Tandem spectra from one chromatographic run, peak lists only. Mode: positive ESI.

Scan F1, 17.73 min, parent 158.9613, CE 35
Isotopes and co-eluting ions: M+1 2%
m/z 97.0167: 100; 114.9837: 19; 117.0549: 14; 118.0292: 10; 129.0256: 8; 107.1266: 4; 101.1132: 3; 141.0927: 2; 140.0431: 2; 137.9416: 1

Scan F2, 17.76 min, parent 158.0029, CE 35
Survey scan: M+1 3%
m/z 117.0076: 100; 107.0986: 29; 140.1147: 4; 113.9934: 2

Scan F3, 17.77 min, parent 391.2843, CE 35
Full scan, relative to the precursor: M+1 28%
m/z 244.1865: 100; 149.0989: 48; 278.8212: 14; 262.0745: 12; 167.0844: 9; 260.2986: 5; 259.1652: 1

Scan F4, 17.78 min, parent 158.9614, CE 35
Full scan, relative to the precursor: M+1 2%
m/z 97.0490: 100; 115.1100: 19; 116.9906: 17; 118.0552: 10; 129.0638: 8; 107.0699: 5; 100.9352: 3; 140.0937: 3; 141.1833: 2; 113.0845: 1; 99.0757: 1

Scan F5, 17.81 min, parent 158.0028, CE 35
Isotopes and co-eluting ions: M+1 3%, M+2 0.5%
m/z 117.0606: 100; 107.0446: 29; 140.1010: 4; 114.0897: 1

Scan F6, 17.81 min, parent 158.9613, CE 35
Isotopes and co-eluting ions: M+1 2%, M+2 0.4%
m/z 97.0603: 100; 115.0020: 16; 117.1070: 14; 128.9970: 8; 118.0187: 8; 107.0668: 4; 77.1079: 3; 101.0639: 3; 141.1539: 2; 140.1169: 2; 131.1250: 1

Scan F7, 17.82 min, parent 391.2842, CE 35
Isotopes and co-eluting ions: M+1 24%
m/z 244.1150: 100; 149.0706: 44; 262.1424: 14; 278.9219: 14; 167.0664: 10; 234.2529: 3; 373.0399: 1

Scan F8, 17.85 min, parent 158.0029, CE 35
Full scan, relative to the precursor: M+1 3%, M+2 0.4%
m/z 117.0364: 100; 107.0591: 28; 140.1411: 3; 114.0894: 2

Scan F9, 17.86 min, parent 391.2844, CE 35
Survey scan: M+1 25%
m/z 244.1034: 100; 149.0563: 92; 279.0742: 22; 167.0167: 21; 262.0918: 13; 260.2872: 10; 234.1744: 3; 372.9083: 2; 259.1203: 1; 121.1112: 1

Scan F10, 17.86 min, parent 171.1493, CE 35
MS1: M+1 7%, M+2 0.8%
m/z 153.1544: 100; 130.1448: 44; 129.1128: 24; 73.0950: 14; 143.0823: 12; 126.9817: 11; 150.1675: 8; 113.0795: 6; 109.0595: 5; 79.1078: 3; 138.9772: 2; 147.9667: 2; 141.1752: 2; 162.1702: 1; 96.8652: 1; 89.9360: 1

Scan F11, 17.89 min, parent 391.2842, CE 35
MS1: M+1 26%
m/z 149.0695: 100; 244.2721: 61; 279.0312: 31; 166.9542: 28; 262.1569: 6; 278.2295: 3; 349.8583: 2; 373.0520: 2; 379.1827: 1; 345.1212: 1

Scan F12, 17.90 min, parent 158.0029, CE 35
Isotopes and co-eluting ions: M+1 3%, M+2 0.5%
m/z 117.0113: 100; 107.0448: 29; 114.1229: 1

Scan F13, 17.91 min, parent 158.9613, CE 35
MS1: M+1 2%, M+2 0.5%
m/z 97.0297: 100; 117.0196: 12; 118.0679: 10; 129.1051: 9; 77.0947: 5; 107.1020: 4; 101.0104: 3; 131.0381: 2; 113.0302: 1; 138.1537: 1

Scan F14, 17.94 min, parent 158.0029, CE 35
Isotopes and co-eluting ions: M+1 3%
m/z 117.0247: 100; 107.0366: 29; 140.0984: 1

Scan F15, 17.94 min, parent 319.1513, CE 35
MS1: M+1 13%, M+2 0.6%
m/z 277.1589: 100; 284.1907: 67; 301.3140: 17; 302.1357: 16; 259.1876: 2; 234.0749: 1

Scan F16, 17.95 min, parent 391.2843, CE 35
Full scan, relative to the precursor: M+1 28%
m/z 149.0833: 100; 278.8976: 28; 167.0317: 23; 244.1615: 18; 260.1832: 8; 260.8295: 3; 278.2049: 3; 259.2487: 2; 372.8834: 2; 262.0388: 2; 358.8268: 1; 299.0637: 1; 350.0410: 1

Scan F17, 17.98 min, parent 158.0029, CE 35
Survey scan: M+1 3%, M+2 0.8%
m/z 117.0167: 100; 107.0882: 27; 113.9464: 1

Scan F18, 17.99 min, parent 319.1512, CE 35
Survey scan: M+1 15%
m/z 277.1779: 100; 284.1270: 64; 302.0938: 19; 301.1755: 18; 259.0910: 3; 277.9798: 1; 234.2312: 1

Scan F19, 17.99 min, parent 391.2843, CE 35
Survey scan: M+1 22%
m/z 149.0833: 100; 167.0152: 27; 279.0659: 26; 244.2567: 7; 260.1840: 7; 260.8647: 5; 278.2936: 5; 262.1677: 2; 349.7053: 1; 299.1174: 1; 367.4511: 1; 296.8326: 1

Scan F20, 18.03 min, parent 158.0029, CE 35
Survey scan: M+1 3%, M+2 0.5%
m/z 117.0363: 100; 107.0637: 28; 114.1443: 1

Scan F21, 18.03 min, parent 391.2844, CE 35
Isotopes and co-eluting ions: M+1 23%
m/z 149.0677: 100; 167.0704: 25; 279.0438: 24; 244.2365: 5; 373.1970: 3; 349.9721: 1

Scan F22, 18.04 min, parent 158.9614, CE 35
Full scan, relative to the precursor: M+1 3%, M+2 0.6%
m/z 97.0365: 100; 115.0781: 19; 117.0296: 16; 118.0366: 11; 128.9806: 10; 77.1119: 4; 101.0330: 3; 108.1381: 1

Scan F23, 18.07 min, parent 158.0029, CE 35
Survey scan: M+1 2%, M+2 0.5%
m/z 116.9836: 100; 107.0551: 28; 114.0074: 1

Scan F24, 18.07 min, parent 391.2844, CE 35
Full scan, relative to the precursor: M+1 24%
m/z 149.1172: 100; 278.8693: 37; 167.0190: 20; 260.2808: 7; 373.0402: 2; 355.0852: 1

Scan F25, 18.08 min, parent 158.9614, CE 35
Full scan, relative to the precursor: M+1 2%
m/z 97.0276: 100; 115.0814: 17; 118.0680: 10; 117.0280: 10; 128.9452: 9; 107.0786: 4; 100.9626: 3; 141.1842: 2; 81.1065: 2; 131.1566: 1; 113.1431: 1

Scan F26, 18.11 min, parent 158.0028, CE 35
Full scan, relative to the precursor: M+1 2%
m/z 117.0330: 100; 107.0210: 30; 114.0631: 1

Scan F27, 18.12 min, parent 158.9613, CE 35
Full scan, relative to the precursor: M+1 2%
m/z 97.0183: 100; 115.0071: 19; 116.9910: 14; 118.0834: 10; 128.9739: 8; 107.0252: 4; 101.1235: 3; 141.1383: 1; 137.9863: 1; 113.0304: 1

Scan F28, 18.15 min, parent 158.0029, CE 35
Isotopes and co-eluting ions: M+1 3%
m/z 117.0287: 100; 107.0305: 29; 114.0947: 2

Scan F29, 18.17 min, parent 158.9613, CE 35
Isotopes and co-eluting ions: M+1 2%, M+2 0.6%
m/z 97.0356: 100; 115.0867: 18; 116.9951: 13; 118.0265: 10; 129.0916: 9; 107.1110: 4; 101.0843: 3; 141.1357: 2; 113.0094: 1; 138.1424: 1

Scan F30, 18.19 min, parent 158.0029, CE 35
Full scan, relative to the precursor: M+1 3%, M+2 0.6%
m/z 117.0071: 100; 107.0337: 27; 114.0646: 1

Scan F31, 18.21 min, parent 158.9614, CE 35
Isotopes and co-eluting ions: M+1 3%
m/z 97.0503: 100; 115.0183: 17; 117.0311: 10; 118.0506: 10; 128.9867: 8; 77.0911: 4; 100.9799: 4; 107.0530: 3; 131.0066: 1

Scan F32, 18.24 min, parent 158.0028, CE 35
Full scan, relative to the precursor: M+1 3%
m/z 117.0532: 100; 107.0194: 26; 114.1872: 1

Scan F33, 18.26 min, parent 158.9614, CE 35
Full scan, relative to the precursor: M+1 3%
m/z 97.0194: 100; 115.1293: 17; 117.0101: 13; 118.1146: 10; 129.1045: 8; 107.1016: 4; 101.0149: 4; 77.1044: 4; 114.1407: 2

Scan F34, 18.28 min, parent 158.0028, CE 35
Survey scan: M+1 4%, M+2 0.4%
m/z 117.0445: 100; 107.0551: 30; 114.0354: 1

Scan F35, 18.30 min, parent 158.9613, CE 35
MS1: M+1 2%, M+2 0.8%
m/z 97.0568: 100; 115.0173: 17; 117.0242: 11; 129.0407: 9; 117.9844: 9; 107.0386: 3; 101.0702: 2; 141.1751: 2; 114.1076: 2; 138.1163: 1; 113.1173: 1

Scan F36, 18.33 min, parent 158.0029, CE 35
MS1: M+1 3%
m/z 117.0392: 100; 107.0426: 28

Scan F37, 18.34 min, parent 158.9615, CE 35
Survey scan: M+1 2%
m/z 97.0046: 100; 114.9773: 19; 117.0328: 17; 118.1285: 11; 129.0527: 8; 107.0504: 4; 141.0916: 2; 113.1166: 1; 137.9709: 1

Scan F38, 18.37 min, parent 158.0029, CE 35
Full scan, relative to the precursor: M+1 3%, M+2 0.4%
m/z 117.0495: 100; 107.0350: 27; 114.1855: 1

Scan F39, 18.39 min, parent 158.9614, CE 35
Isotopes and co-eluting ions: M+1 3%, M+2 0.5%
m/z 96.9944: 100; 115.0154: 17; 117.0254: 12; 118.0997: 10; 128.9884: 8; 77.0663: 5; 107.0923: 4; 101.1023: 3; 131.1421: 1

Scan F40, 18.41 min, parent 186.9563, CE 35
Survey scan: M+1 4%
m/z 145.9652: 100; 115.0026: 28; 125.0065: 21; 142.9924: 19; 97.0385: 17; 128.9972: 9; 163.9284: 8; 169.1886: 6; 142.1073: 4; 147.0428: 3; 88.0932: 2; 144.0851: 2; 126.1069: 2; 141.1339: 2; 168.1891: 2; 136.0221: 1; 116.1075: 1

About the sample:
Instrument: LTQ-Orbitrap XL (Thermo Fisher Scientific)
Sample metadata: a blank or control run
Dataset: Physcomitrella patens metabolite analysis using stable isotopes
